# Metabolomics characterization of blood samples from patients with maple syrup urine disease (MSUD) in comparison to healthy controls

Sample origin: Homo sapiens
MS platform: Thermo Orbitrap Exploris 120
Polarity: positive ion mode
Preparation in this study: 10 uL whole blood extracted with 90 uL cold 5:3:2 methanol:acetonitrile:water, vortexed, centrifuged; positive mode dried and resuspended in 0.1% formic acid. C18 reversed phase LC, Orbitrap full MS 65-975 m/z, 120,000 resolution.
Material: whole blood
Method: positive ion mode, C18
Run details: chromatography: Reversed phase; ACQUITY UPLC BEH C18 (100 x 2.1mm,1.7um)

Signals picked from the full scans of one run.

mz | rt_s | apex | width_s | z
280.129 | 166 | 1.6e6 | 2 | -
202.053 | 167 | 6.5e6 | 8 | -
463.570 | 167 | 1.3e6 | 3 | -
167.089 | 167 | 1.3e6 | 8 | -
97.065 | 167 | 2.1e6 | 190 | -
128.022 | 167 | 1.0e6 | 5 | -
279.685 | 168 | 2.6e6 | 3 | -
129.127 | 168 | 1.1e6 | 131 | -
135.080 | 168 | 9.6e5 | 8 | -
691.316 | 169 | 1.2e6 | 3 | -
299.100 | 169 | 8.5e5 | 3 | -
102.092 | 169 | 9.5e6 | 18 | -
79.076 | 169 | 2.3e6 | 142 | -
209.164 | 169 | 2.1e6 | 12 | -
376.170 | 169 | 1.7e6 | 5 | -
149.048 | 169 | 1.5e6 | 6 | -
332.180 | 169 | 1.1e6 | 3 | -
195.065 | 169 | 1.1e6 | 6 | -
310.139 | 169 | 8.8e5 | 2 | -
145.049 | 169 | 1.3e6 | 22 | -
155.081 | 169 | 9.7e5 | 22 | -
265.131 | 169 | 8.4e5 | 10 | -
548.936 | 170 | 1.4e6 | 7 | 3
237.123 | 170 | 1.3e6 | 3 | -
120.024 | 170 | 1.1e6 | 20 | -
159.969 | 170 | 9.4e5 | 25 | -
368.144 | 170 | 8.5e5 | 5 | -
73.532 | 170 | 9.5e6 | 21 | -
249.157 | 170 | 3.4e6 | 9 | -
524.957 | 170 | 2.5e6 | 4 | 3
394.220 | 170 | 1.8e6 | 5 | -
412.204 | 170 | 1.1e6 | 4 | -
185.133 | 170 | 9.4e5 | 2 | -
506.583 | 170 | 8.9e5 | 4 | -
314.206 | 170 | 8.6e5 | 3 | -
258.660 | 170 | 8.2e5 | 3 | -
114.073 | 171 | 9.9e6 | 6 | -
393.969 | 171 | 2.5e6 | 3 | 2
318.165 | 171 | 1.1e6 | 6 | -
411.953 | 171 | 9.9e5 | 7 | -
400.218 | 171 | 8.7e5 | 4 | -
283.174 | 171 | 8.4e5 | 7 | -
73.532 | 172 | 9.7e6 | 2 | -
180.102 | 172 | 8.3e6 | 3 | 1
480.776 | 172 | 3.4e6 | 3 | 2
158.096 | 172 | 1.2e6 | 6 | -
99.531 | 172 | 1.1e6 | 13 | -
412.168 | 172 | 8.6e5 | 3 | -
163.045 | 172 | 8.2e5 | 80 | -
231.170 | 172 | 2.1e6 | 4 | -
390.186 | 172 | 1.7e6 | 3 | -
272.232 | 172 | 1.2e6 | 10 | -
123.040 | 173 | 9.5e6 | 14 | -
350.687 | 173 | 1.1e6 | 2 | -
453.595 | 173 | 8.7e5 | 3 | -
102.092 | 173 | 1.0e7 | 4 | -
103.112 | 173 | 8.6e6 | 19 | -
246.169 | 173 | 7.0e6 | 7 | 1
105.003 | 173 | 5.6e6 | 185 | -
473.265 | 173 | 4.3e6 | 3 | 2
596.981 | 173 | 2.7e6 | 6 | 3
413.208 | 173 | 2.6e6 | 2 | 2
117.057 | 173 | 2.2e6 | 4 | -
355.169 | 173 | 1.1e6 | 6 | -
437.260 | 173 | 9.6e5 | 3 | -
114.073 | 174 | 8.7e6 | 1 | -
404.569 | 174 | 8.0e5 | 5 | 2
447.988 | 174 | 3.7e6 | 5 | 2
269.095 | 174 | 2.9e6 | 4 | -
448.238 | 174 | 2.3e6 | 6 | 2
88.076 | 175 | 6.4e6 | 22 | -
202.052 | 175 | 1.4e6 | 2 | -
114.073 | 175 | 1.0e7 | 3 | -
529.789 | 175 | 5.9e6 | 3 | 2
362.191 | 175 | 1.0e6 | 7 | -
90.526 | 176 | 4.1e6 | 95 | -
458.235 | 176 | 9.1e5 | 2 | 3
102.092 | 176 | 1.0e7 | 3 | -
139.112 | 177 | 1.3e6 | 145 | -
159.149 | 177 | 1.1e6 | 16 | -
84.078 | 177 | 1.6e6 | 7 | -
286.175 | 178 | 1.7e6 | 5 | -
114.095 | 178 | 1.4e6 | 6 | -
200.076 | 178 | 1.2e6 | 9 | -
200.058 | 178 | 1.2e6 | 3 | -
242.123 | 178 | 7.9e5 | 13 | -
115.095 | 178 | 1.2e7 | 15 | -
395.407 | 178 | 2.6e6 | 8 | -
114.114 | 178 | 1.4e6 | 14 | -
261.144 | 178 | 1.3e6 | 4 | -
500.000 | 178 | 9.4e5 | 2 | -
102.092 | 179 | 9.0e6 | 3 | -
395.808 | 179 | 1.5e6 | 8 | -
82.014 | 179 | 8.7e6 | 9 | -
344.181 | 179 | 2.2e6 | 4 | 1
494.759 | 180 | 1.5e6 | 10 | -
223.092 | 180 | 1.2e6 | 11 | -
640.364 | 180 | 1.1e6 | 8 | -
222.079 | 180 | 8.1e5 | 3 | -
494.508 | 181 | 3.0e6 | 12 | -
395.607 | 181 | 2.2e6 | 9 | -
499.499 | 181 | 1.2e6 | 4 | -
499.749 | 181 | 1.0e6 | 10 | -
326.206 | 181 | 9.4e5 | 8 | -
132.102 | 181 | 1.1e7 | 22 | -
130.050 | 181 | 1.1e6 | 46 | -
136.073 | 182 | 4.9e6 | 10 | -
74.033 | 182 | 1.8e6 | 5 | -
344.227 | 182 | 1.2e6 | 3 | -
321.599 | 182 | 8.5e5 | 3 | -
103.112 | 182 | 8.5e6 | 4 | -
494.257 | 182 | 5.0e6 | 12 | -
83.086 | 182 | 4.5e6 | 34 | -
658.340 | 182 | 1.9e6 | 9 | 3
461.982 | 182 | 1.3e6 | 4 | -
466.190 | 182 | 8.6e5 | 3 | -
88.076 | 183 | 6.2e6 | 4 | -
494.007 | 183 | 4.8e6 | 12 | -
114.074 | 183 | 9.8e6 | 3 | -
462.233 | 183 | 9.5e5 | 5 | -
525.913 | 183 | 8.6e5 | 4 | 3
118.035 | 184 | 1.3e6 | 22 | -
202.016 | 184 | 1.0e6 | 17 | -
682.329 | 184 | 8.5e5 | 4 | 2
100.025 | 185 | 1.1e7 | 24 | -
74.033 | 185 | 1.8e6 | 5 | -
102.092 | 185 | 9.8e6 | 4 | -
115.095 | 185 | 7.8e6 | 5 | -
356.253 | 186 | 9.2e5 | 6 | -
83.536 | 186 | 8.8e6 | 26 | -
288.173 | 186 | 3.0e6 | 3 | 2
358.196 | 186 | 1.8e6 | 3 | -
95.049 | 186 | 1.1e6 | 5 | -
114.073 | 187 | 9.6e6 | 4 | -
102.092 | 187 | 9.4e6 | 1 | -
222.112 | 188 | 1.9e6 | 46 | -
492.297 | 188 | 1.1e6 | 3 | -
382.223 | 189 | 8.7e5 | 4 | 3
138.049 | 189 | 1.3e6 | 36 | -
74.033 | 190 | 1.9e6 | 5 | -
102.092 | 190 | 1.1e7 | 5 | -
103.112 | 190 | 8.4e6 | 19 | -
115.095 | 190 | 5.3e6 | 10 | -
385.163 | 190 | 1.1e6 | 2 | -
88.076 | 191 | 6.0e6 | 8 | -
251.665 | 192 | 2.5e6 | 3 | 2
74.033 | 192 | 1.9e6 | 3 | -
100.025 | 192 | 1.1e7 | 7 | -
114.073 | 192 | 8.9e6 | 8 | -
353.205 | 192 | 3.0e6 | 4 | 2
190.089 | 192 | 2.5e6 | 4 | -
156.057 | 192 | 2.1e6 | 3 | -
563.608 | 192 | 1.2e6 | 4 | 3
388.253 | 192 | 1.2e6 | 5 | -
139.031 | 192 | 1.2e6 | 2 | -
104.061 | 192 | 1.0e6 | 7 | -
82.014 | 193 | 9.0e6 | 9 | -
150.058 | 193 | 1.5e6 | 19 | -
265.154 | 193 | 7.9e5 | 4 | -
402.228 | 193 | 1.7e6 | 3 | 2
549.278 | 193 | 1.3e6 | 3 | 2
552.252 | 193 | 8.6e5 | 2 | 2
141.958 | 194 | 1.9e6 | 85 | -
354.238 | 194 | 1.5e6 | 6 | 1
320.123 | 194 | 3.3e6 | 4 | 1
95.044 | 195 | 6.9e6 | 26 | -
88.076 | 195 | 6.6e6 | 8 | -
252.175 | 195 | 1.2e6 | 2 | -
73.532 | 195 | 1.3e7 | 4 | -
102.128 | 195 | 1.2e7 | 34 | -
132.102 | 195 | 1.2e7 | 31 | -
450.760 | 195 | 1.5e6 | 3 | 2
486.255 | 196 | 9.4e5 | 3 | -
616.773 | 197 | 1.2e6 | 3 | -
182.103 | 197 | 8.3e5 | 31 | -
680.803 | 198 | 9.0e5 | 3 | 2
114.073 | 198 | 9.1e6 | 3 | -
532.260 | 198 | 2.8e6 | 3 | 1
84.067 | 198 | 1.8e6 | 9 | -
527.815 | 199 | 8.9e5 | 3 | 2
503.962 | 199 | 1.5e6 | 4 | 3
94.065 | 199 | 1.2e6 | 17 | -
289.161 | 199 | 1.1e6 | 5 | -
258.115 | 199 | 8.5e5 | 3 | -
84.095 | 200 | 1.8e6 | 3 | -
360.212 | 200 | 1.5e6 | 4 | -
433.247 | 200 | 9.2e5 | 2 | -
320.160 | 201 | 7.9e5 | 6 | -
100.025 | 201 | 1.1e7 | 6 | -
114.073 | 201 | 8.9e6 | 2 | -
74.033 | 201 | 2.4e6 | 10 | -
172.070 | 201 | 8.2e5 | 5 | -
432.279 | 202 | 1.9e6 | 3 | -
94.544 | 202 | 1.5e6 | 2 | -
133.105 | 202 | 1.1e6 | 98 | -
104.062 | 202 | 9.5e5 | 4 | -
102.092 | 202 | 1.1e7 | 8 | -
95.044 | 202 | 7.1e6 | 6 | -
373.213 | 202 | 2.4e6 | 3 | 2
118.035 | 202 | 1.5e6 | 18 | -
